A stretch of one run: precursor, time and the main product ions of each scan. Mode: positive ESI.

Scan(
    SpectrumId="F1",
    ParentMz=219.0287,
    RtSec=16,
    x=[219.0271, 204.0170, 203.0480, 201.0892, 159.0451, 149.9944, 147.0794, 134.0173, 113.0184, 104.1072, 87.9766, 85.0857, 82.9474, 80.9477],
    I=[100, 11, 7, 8, 7, 83, 9, 10, 9, 21, 6, 4, 9, 13]
)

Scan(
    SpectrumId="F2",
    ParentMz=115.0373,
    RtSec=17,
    x=[115.0373, 102.8653, 98.0604],
    I=[100, 2, 2]
)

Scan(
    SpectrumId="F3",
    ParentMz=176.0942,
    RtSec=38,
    x=[176.0936, 159.0793, 157.1176, 151.1020, 149.0110, 142.0849, 131.0547, 130.0871, 130.0518, 129.1004, 118.0851, 95.0844, 85.0281, 84.0436],
    I=[100, 6, 3, 2, 3, 2, 7, 32, 32, 3, 5, 2, 3, 24]
)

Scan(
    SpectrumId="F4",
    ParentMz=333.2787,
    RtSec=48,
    x=[333.2781, 331.2635, 314.3034, 313.1255, 313.0781, 275.0259, 217.0868, 186.1135, 173.1364, 166.0871, 147.0778, 146.1042, 120.0811, 104.0522],
    I=[44, 71, 8, 9, 8, 6, 12, 6, 9, 100, 13, 6, 69, 6]
)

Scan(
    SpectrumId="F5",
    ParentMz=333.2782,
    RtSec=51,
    x=[333.2780, 331.2581, 316.1419, 315.1764, 229.1238, 217.0892, 215.1078, 180.1277, 167.0933, 166.0883, 166.0633, 129.1036, 120.0818, 86.0988],
    I=[63, 46, 12, 13, 14, 12, 15, 16, 24, 100, 12, 12, 80, 11]
)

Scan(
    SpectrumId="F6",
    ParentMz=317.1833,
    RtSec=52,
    x=[315.1986, 290.6870, 223.1252, 217.1269, 215.1491, 213.1574, 201.1239, 173.1346, 171.1132, 157.1417, 148.0618, 133.0618, 129.0995, 116.0728],
    I=[46, 55, 49, 75, 53, 59, 48, 65, 95, 49, 68, 52, 100, 51]
)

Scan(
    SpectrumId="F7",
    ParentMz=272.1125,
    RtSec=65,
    x=[272.1152, 248.9058, 243.2302, 234.9582, 214.1194, 203.0451, 193.0903, 173.0938, 157.0987, 155.0814, 137.0507, 128.0921, 120.0872, 116.0708],
    I=[100, 10, 10, 15, 11, 11, 11, 15, 14, 14, 15, 11, 9, 10]
)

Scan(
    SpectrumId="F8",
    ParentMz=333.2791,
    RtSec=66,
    x=[333.2785, 331.2621, 331.1113, 207.1883, 205.1173, 201.1248, 167.0920, 166.0886, 147.0762, 130.0518, 121.0824, 120.0822, 84.0801],
    I=[30, 36, 8, 5, 4, 7, 12, 100, 5, 5, 6, 52, 5]
)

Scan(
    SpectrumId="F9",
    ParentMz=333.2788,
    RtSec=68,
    x=[333.2793, 331.2693, 331.2378, 299.1613, 217.0906, 201.1253, 167.0901, 166.0880, 147.1192, 147.0797, 121.0849, 120.0813],
    I=[18, 8, 11, 5, 5, 6, 12, 100, 5, 9, 8, 52]
)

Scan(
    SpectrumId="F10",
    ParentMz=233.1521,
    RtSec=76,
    x=[233.1551, 207.1275, 187.1436, 162.0672, 160.8878, 158.9994, 153.0083, 148.9922, 130.0678, 126.0284, 118.0882, 102.0551, 86.0972, 84.0442],
    I=[100, 13, 12, 9, 11, 14, 11, 16, 9, 14, 17, 14, 11, 16]
)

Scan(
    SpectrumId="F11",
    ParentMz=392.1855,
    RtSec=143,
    x=[392.1818, 376.1935, 300.1108, 279.1347, 249.1366, 246.0964, 245.1148, 240.0900, 216.0901, 143.1191, 136.0771, 129.1031, 120.0827, 86.0962],
    I=[74, 18, 60, 28, 20, 26, 61, 32, 100, 18, 39, 20, 39, 44]
)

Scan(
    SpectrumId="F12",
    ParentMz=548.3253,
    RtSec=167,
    x=[548.3239, 546.8101, 546.2933, 545.2860, 539.8220, 539.3225, 435.2392, 244.1676, 227.1766, 215.1400, 213.1261, 199.1868, 129.1058, 86.0976],
    I=[100, 15, 35, 21, 14, 25, 24, 26, 24, 18, 20, 39, 14, 40]
)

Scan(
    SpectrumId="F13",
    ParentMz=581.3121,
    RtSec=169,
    x=[581.3163, 579.2706, 578.8240, 578.3016, 572.3130, 563.2885, 460.2523, 397.2097, 379.2029, 326.1703, 243.1369, 215.1394, 129.1030, 86.0965],
    I=[100, 18, 11, 20, 19, 41, 12, 13, 11, 21, 20, 44, 14, 29]
)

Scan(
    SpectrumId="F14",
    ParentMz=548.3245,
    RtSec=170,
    x=[548.3250, 546.2913, 545.7910, 539.8238, 539.3203, 435.2430, 431.2373, 325.1883, 244.1693, 233.1325, 227.1758, 213.1291, 199.1837, 86.0964],
    I=[100, 31, 17, 15, 21, 12, 10, 14, 15, 9, 22, 11, 25, 41]
)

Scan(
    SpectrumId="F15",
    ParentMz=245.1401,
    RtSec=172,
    x=[245.1405, 243.1606, 242.1913, 237.1424, 229.1232, 227.1317, 222.1616, 203.1167, 181.0762, 173.1379, 170.1077, 129.1037, 116.0723, 86.0949],
    I=[100, 21, 17, 17, 24, 24, 14, 14, 20, 14, 14, 23, 14, 20]
)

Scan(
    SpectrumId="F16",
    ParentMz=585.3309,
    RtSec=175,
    x=[585.3323, 582.3409, 428.2924, 343.1613, 300.1947, 230.1500, 230.0793, 215.1411, 202.0845, 197.1325, 169.0991, 136.0793, 129.1035, 86.0962],
    I=[100, 20, 27, 23, 36, 27, 37, 21, 18, 18, 21, 30, 33, 31]
)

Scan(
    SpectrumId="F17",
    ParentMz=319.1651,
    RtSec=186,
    x=[317.1525, 274.1712, 241.0952, 222.1161, 181.1073, 180.1107, 167.1315, 159.0932, 140.1149, 131.0730, 130.0672, 120.0849, 116.0711, 86.0979],
    I=[100, 55, 64, 85, 66, 59, 75, 97, 57, 58, 50, 86, 61, 52]
)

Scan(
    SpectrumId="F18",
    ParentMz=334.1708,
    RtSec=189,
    x=[334.1703, 332.2451, 323.2190, 315.2097, 263.1400, 262.1285, 253.1621, 201.1262, 195.1408, 178.0874, 166.0913, 129.1018, 122.0306, 120.0791],
    I=[100, 8, 8, 10, 9, 9, 9, 9, 16, 8, 13, 13, 10, 20]
)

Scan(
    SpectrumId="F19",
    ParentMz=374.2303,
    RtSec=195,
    x=[372.1480, 323.1831, 244.1089, 237.1439, 229.1618, 227.1462, 225.1319, 200.1408, 187.0695, 175.1156, 159.0943, 132.0806, 120.0814, 86.0954],
    I=[32, 48, 36, 40, 43, 30, 45, 35, 33, 29, 42, 35, 100, 85]
)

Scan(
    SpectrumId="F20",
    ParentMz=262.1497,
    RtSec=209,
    x=[262.1487, 246.1869, 231.1514, 230.1047, 229.1126, 216.1437, 201.1062, 170.1139, 163.1236, 141.1406, 110.0658, 95.0865, 81.0600, 79.9078],
    I=[100, 12, 8, 13, 15, 18, 9, 8, 8, 9, 7, 9, 7, 8]
)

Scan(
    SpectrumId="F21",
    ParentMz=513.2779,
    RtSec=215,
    x=[510.3202, 505.6096, 478.2297, 385.2526, 317.2129, 215.1006, 213.1271, 185.0944, 151.1162, 143.1183, 136.0786, 129.1023, 120.0836, 86.0953],
    I=[25, 14, 16, 21, 21, 18, 100, 18, 18, 15, 14, 20, 16, 77]
)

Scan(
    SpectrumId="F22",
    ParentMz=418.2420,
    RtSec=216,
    x=[416.2661, 416.2222, 369.2055, 286.1527, 285.1409, 255.1168, 230.1214, 227.1233, 187.0855, 171.1138, 159.0918, 136.0771, 120.0826, 86.0976],
    I=[60, 75, 48, 46, 59, 44, 55, 86, 50, 39, 67, 47, 76, 100]
)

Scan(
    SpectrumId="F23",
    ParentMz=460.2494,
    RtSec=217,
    x=[460.2550, 458.2894, 457.3326, 457.3236, 345.1804, 235.1186, 227.1801, 215.1390, 197.1309, 182.1177, 154.1237, 120.0815, 86.0967, 84.0816],
    I=[100, 69, 65, 60, 88, 59, 56, 99, 54, 75, 85, 78, 93, 63]
)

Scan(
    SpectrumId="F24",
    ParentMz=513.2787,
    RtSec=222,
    x=[513.2810, 511.2805, 510.2588, 507.9565, 502.2869, 496.2654, 462.2717, 385.2477, 284.2069, 213.1256, 211.1382, 171.1147, 156.0770, 86.0978],
    I=[49, 55, 38, 26, 29, 23, 47, 24, 28, 100, 34, 29, 24, 40]
)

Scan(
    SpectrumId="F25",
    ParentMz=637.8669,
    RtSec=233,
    x=[637.8671, 636.3292, 635.3192, 635.2665, 367.1652, 343.1720, 243.1435, 229.1438, 227.1775, 199.1826, 136.0748, 129.1063, 120.0790, 86.0956],
    I=[100, 33, 30, 27, 32, 27, 28, 32, 64, 60, 38, 27, 32, 60]
)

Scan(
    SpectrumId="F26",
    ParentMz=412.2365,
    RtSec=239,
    x=[396.2366, 394.2274, 375.1930, 359.1876, 296.2467, 295.2303, 279.2352, 213.1328, 206.1319, 189.1133, 171.1035, 165.0881, 125.0969, 81.0692],
    I=[21, 26, 26, 20, 26, 100, 46, 23, 20, 37, 29, 22, 24, 22]
)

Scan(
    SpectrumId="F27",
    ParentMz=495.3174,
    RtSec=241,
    x=[493.2748, 492.2455, 480.2774, 312.1951, 214.1299, 213.1254, 184.1313, 184.0756, 126.0253, 116.0731, 86.0959],
    I=[6, 4, 12, 9, 7, 100, 5, 32, 6, 4, 7]
)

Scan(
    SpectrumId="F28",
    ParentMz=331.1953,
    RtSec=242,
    x=[329.1909, 315.1737, 313.2218, 313.1912, 313.1676, 312.2932, 285.1876, 268.1829, 267.1745, 211.1139, 173.0972, 169.1017, 139.1129, 133.1046],
    I=[32, 33, 27, 27, 26, 28, 74, 56, 100, 42, 31, 25, 28, 28]
)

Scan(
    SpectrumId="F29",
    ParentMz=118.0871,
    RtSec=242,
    x=[118.0887, 107.5433, 102.0630],
    I=[100, 10, 5]
)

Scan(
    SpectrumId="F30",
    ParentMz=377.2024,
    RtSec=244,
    x=[375.2263, 296.2306, 295.2291, 277.2190, 245.1398, 227.1276, 209.1202, 179.1445, 163.1127, 161.1312, 151.1155, 149.0982, 99.0798, 95.0554],
    I=[27, 34, 64, 100, 97, 20, 39, 43, 37, 20, 47, 25, 26, 19]
)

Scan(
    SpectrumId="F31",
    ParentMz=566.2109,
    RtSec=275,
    x=[563.3450, 545.2014, 544.1986, 543.1959, 525.1890, 463.2382, 447.2362, 446.2320, 445.2279, 428.2227, 427.2205, 409.2083, 371.2571, 355.2646],
    I=[9, 11, 19, 100, 23, 12, 9, 18, 57, 9, 31, 15, 9, 10]
)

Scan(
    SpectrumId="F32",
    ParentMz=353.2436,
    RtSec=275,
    x=[353.2481, 351.2215, 337.2542, 335.2365, 333.2031, 273.1809, 271.1710, 245.1576, 213.1654, 207.1380, 145.0943, 143.0881, 129.0651, 119.0859],
    I=[100, 21, 11, 14, 15, 13, 11, 11, 17, 14, 10, 11, 12, 11]
)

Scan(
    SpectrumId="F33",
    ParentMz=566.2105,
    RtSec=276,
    x=[545.2125, 543.2000, 528.2111, 527.2022, 525.1857, 465.2515, 447.2437, 446.2364, 445.2285, 429.2325, 427.2185, 411.2248, 409.2082, 393.2094],
    I=[100, 95, 29, 68, 47, 24, 31, 30, 59, 40, 59, 60, 28, 31]
)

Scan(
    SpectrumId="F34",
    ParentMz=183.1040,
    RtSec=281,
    x=[183.1059, 154.0952, 141.0511, 131.9764, 128.0453, 127.0394, 119.0393, 98.9740],
    I=[100, 4, 5, 4, 8, 93, 5, 4]
)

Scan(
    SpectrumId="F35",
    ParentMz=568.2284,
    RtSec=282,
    x=[546.2150, 545.2118, 528.2045, 527.1984, 509.1881, 491.1766, 465.2495, 447.2430, 430.2378, 429.2331, 412.2222, 411.2227, 394.2114, 393.2168],
    I=[27, 100, 21, 69, 13, 8, 14, 25, 13, 36, 20, 51, 6, 31]
)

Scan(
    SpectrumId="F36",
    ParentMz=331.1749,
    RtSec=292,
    x=[317.6876, 312.2551, 299.1523, 296.2640, 291.1551, 290.1460, 283.1747, 231.1735, 230.1869, 218.1172, 159.1226, 147.1211, 133.0676, 107.0529],
    I=[19, 27, 97, 18, 18, 100, 37, 17, 18, 20, 21, 17, 27, 18]
)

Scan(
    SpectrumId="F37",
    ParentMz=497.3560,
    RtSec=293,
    x=[497.3579, 495.3431, 495.2722, 494.3381, 479.3491, 478.3169, 478.2886, 477.3324, 467.2449, 461.3439, 461.2782, 460.2904, 445.3073, 182.0822],
    I=[100, 20, 14, 13, 21, 7, 7, 6, 7, 9, 7, 7, 7, 10]
)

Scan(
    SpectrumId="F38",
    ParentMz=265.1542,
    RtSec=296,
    x=[263.1501, 245.1437, 242.1393, 236.1365, 233.1343, 225.1273, 224.1254, 223.1202, 215.1225, 198.0467, 196.0995, 189.0459, 170.0815, 81.0687],
    I=[26, 39, 68, 53, 61, 30, 100, 38, 42, 29, 35, 26, 24, 26]
)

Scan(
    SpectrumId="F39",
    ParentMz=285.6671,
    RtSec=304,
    x=[272.1577, 263.1510, 260.1461, 251.1438, 245.1453, 242.1377, 233.1337, 224.1208, 216.1251, 215.1202, 206.1169, 187.1071, 187.0923, 81.0694],
    I=[29, 23, 100, 69, 16, 63, 76, 36, 12, 48, 29, 13, 12, 15]
)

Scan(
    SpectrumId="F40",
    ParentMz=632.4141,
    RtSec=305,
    x=[632.4120, 630.3543, 465.2602, 447.2461, 431.2790, 429.2386, 411.2183, 393.2114, 373.2745, 356.2736, 355.2640, 226.1324, 195.1437, 135.1181],
    I=[100, 27, 18, 76, 28, 32, 32, 30, 37, 25, 99, 19, 20, 18]
)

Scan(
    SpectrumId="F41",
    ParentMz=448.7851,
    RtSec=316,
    x=[447.2433, 447.1981, 446.7877, 446.2820, 437.7820, 437.2696, 436.7774, 436.2637, 429.2415, 428.2772, 419.2733, 185.1348, 171.1188, 133.0650],
    I=[100, 26, 41, 76, 31, 38, 22, 38, 26, 19, 21, 15, 15, 16]
)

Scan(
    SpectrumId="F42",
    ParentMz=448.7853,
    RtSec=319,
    x=[447.2491, 446.7805, 446.2801, 437.2808, 430.2349, 429.2276, 428.2656, 427.7614, 389.2752, 373.2754, 356.2677, 355.2714, 337.2560, 247.1338],
    I=[100, 29, 87, 82, 20, 52, 29, 23, 18, 16, 21, 29, 21, 19]
)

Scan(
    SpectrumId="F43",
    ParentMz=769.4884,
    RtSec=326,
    x=[766.4196, 407.2820, 389.2622, 373.2778, 372.2684, 371.2617, 363.2321, 356.2671, 355.2661, 353.2505, 280.2378, 279.2340, 209.1556, 151.1525],
    I=[8, 11, 8, 30, 7, 18, 8, 8, 21, 13, 16, 100, 7, 7]
)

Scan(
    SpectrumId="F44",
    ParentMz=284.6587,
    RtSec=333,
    x=[271.1456, 262.1511, 253.1395, 250.1347, 241.1301, 235.1080, 232.1245, 224.1237, 223.1200, 215.1150, 214.1142, 167.0360, 121.1045, 106.0446],
    I=[31, 28, 47, 28, 73, 17, 100, 30, 97, 22, 63, 18, 20, 17]
)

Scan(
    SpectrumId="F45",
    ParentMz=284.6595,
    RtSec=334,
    x=[273.1550, 264.1448, 262.1475, 253.1335, 250.1388, 241.1296, 232.1243, 227.1158, 225.1511, 223.1200, 214.1144, 195.1017, 117.0951, 85.0674],
    I=[49, 31, 45, 64, 100, 87, 85, 31, 31, 83, 80, 34, 31, 34]
)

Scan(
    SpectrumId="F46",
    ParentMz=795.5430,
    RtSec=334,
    x=[409.2970, 390.2733, 389.2709, 373.2749, 372.2661, 371.2583, 356.2712, 355.2660, 354.2563, 353.2495, 343.2563, 335.2433, 277.2186, 175.1127],
    I=[10, 17, 87, 50, 32, 100, 10, 31, 22, 78, 10, 10, 11, 14]
)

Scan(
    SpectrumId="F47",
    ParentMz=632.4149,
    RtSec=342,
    x=[632.4166, 623.9044, 623.4116, 483.2634, 466.2566, 465.2523, 448.2508, 447.2456, 429.2310, 428.2751, 411.2206, 373.2750, 356.2662, 355.2639],
    I=[82, 22, 22, 16, 16, 59, 13, 36, 21, 8, 16, 29, 24, 100]
)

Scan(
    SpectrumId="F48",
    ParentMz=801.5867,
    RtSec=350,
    x=[801.5920, 410.3257, 409.2967, 409.2286, 392.2897, 391.2867, 389.2627, 375.2863, 374.2785, 373.2760, 357.2798, 356.2690, 355.2649, 353.2533],
    I=[9, 7, 7, 6, 6, 19, 6, 8, 23, 81, 19, 23, 100, 6]
)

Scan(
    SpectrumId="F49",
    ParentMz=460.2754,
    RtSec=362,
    x=[460.2787, 458.3512, 458.2664, 457.3315, 442.2608, 425.2873, 407.2828, 407.2344, 321.2464, 223.1706, 201.1447, 189.1276, 146.0289, 129.0563],
    I=[100, 21, 20, 33, 16, 16, 16, 16, 15, 19, 21, 16, 45, 17]
)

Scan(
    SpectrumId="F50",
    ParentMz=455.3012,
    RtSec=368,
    x=[455.2984, 453.2747, 453.1901, 452.3389, 441.3490, 437.2820, 421.2618, 371.2567, 241.2062, 239.1824, 183.1264, 159.1170, 135.1216, 121.1018],
    I=[100, 28, 38, 9, 9, 11, 11, 11, 9, 8, 9, 18, 14, 10]
)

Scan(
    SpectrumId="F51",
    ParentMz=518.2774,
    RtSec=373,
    x=[516.2957, 515.3055, 501.3143, 496.2666, 495.2645, 467.2682, 450.2593, 449.2592, 432.2536, 431.2466, 413.2341, 395.2263, 237.1516, 163.1131],
    I=[11, 17, 14, 14, 100, 34, 11, 30, 15, 39, 50, 19, 14, 10]
)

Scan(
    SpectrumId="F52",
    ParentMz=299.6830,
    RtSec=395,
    x=[288.3309, 281.2767, 280.2673, 280.1485, 268.1596, 265.1638, 256.1553, 238.1443, 229.1401, 224.1240, 215.1227, 177.1663, 135.0849, 81.0632],
    I=[14, 18, 100, 15, 16, 35, 39, 45, 20, 20, 19, 15, 17, 18]
)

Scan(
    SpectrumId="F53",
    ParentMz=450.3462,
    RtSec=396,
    x=[450.3521, 448.3108, 435.3176, 434.2911, 432.3316, 414.3164, 397.3146, 396.3057, 324.2896, 319.2340, 176.0933, 145.1027, 135.1194, 133.1042],
    I=[100, 30, 25, 26, 67, 38, 32, 29, 23, 27, 44, 53, 35, 47]
)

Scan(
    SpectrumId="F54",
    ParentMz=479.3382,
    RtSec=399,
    x=[477.3365, 477.2470, 476.3438, 461.3409, 459.3179, 449.2545, 441.3088, 378.2532, 347.2229, 290.2150, 239.1672, 221.1595, 131.0871, 123.1177],
    I=[100, 52, 53, 59, 65, 87, 51, 53, 74, 42, 45, 48, 51, 40]
)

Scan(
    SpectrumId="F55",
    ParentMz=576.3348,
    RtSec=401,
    x=[576.3315, 574.3694, 574.3241, 573.3468, 559.3239, 558.3200, 529.3146, 528.3144, 264.2690, 259.0431, 252.2704, 135.1189, 95.0846, 86.0983],
    I=[29, 33, 34, 40, 54, 85, 32, 37, 100, 19, 33, 20, 24, 20]
)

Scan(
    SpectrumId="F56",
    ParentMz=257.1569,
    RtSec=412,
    x=[246.1472, 243.1452, 239.0954, 234.1373, 233.1356, 225.1383, 216.1311, 207.1246, 204.1130, 178.0924, 170.0776, 161.0771, 149.1333, 135.1208],
    I=[80, 18, 18, 63, 22, 100, 34, 20, 21, 20, 22, 19, 17, 21]
)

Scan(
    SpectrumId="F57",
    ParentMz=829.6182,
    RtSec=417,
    x=[829.6255, 441.2792, 440.2797, 437.1933, 419.3170, 402.3096, 401.3090, 383.2971, 375.2927, 358.2835, 357.2810, 355.2658, 318.3044, 299.2632],
    I=[10, 14, 100, 11, 20, 10, 20, 20, 12, 14, 95, 10, 10, 43]
)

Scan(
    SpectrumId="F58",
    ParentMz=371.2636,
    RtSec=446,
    x=[371.2633, 353.2699, 351.2532, 278.2231, 277.2197, 235.1671, 199.1502, 165.1322, 163.1117, 161.1002, 153.0941, 151.1116, 147.1193, 81.0688],
    I=[100, 27, 41, 16, 38, 12, 11, 10, 14, 9, 10, 16, 27, 9]
)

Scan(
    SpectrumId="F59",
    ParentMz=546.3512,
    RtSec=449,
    x=[546.3495, 544.3422, 543.4070, 543.3558, 543.3306, 497.3322, 363.2950, 289.2537, 184.0751, 135.1115, 133.1045, 125.0009, 104.1093, 81.0699],
    I=[51, 63, 7, 7, 9, 6, 6, 8, 100, 6, 7, 8, 6, 6]
)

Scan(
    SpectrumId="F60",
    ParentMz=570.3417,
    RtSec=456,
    x=[570.3433, 552.3267, 534.3169, 518.3201, 517.3138, 516.3082, 438.2993, 276.0662, 220.0391, 184.0749, 176.0944, 158.0826, 140.0716, 122.0604],
    I=[87, 7, 10, 13, 28, 100, 10, 17, 21, 18, 35, 38, 14, 42]
)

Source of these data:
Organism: Mus musculus
MS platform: maXis
Preparation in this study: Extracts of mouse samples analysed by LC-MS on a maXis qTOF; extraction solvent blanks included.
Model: MUP-uPA
Genotype: Cd8a knockout
Title: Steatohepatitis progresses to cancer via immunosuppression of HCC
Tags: HCC, NAFLD, NASH
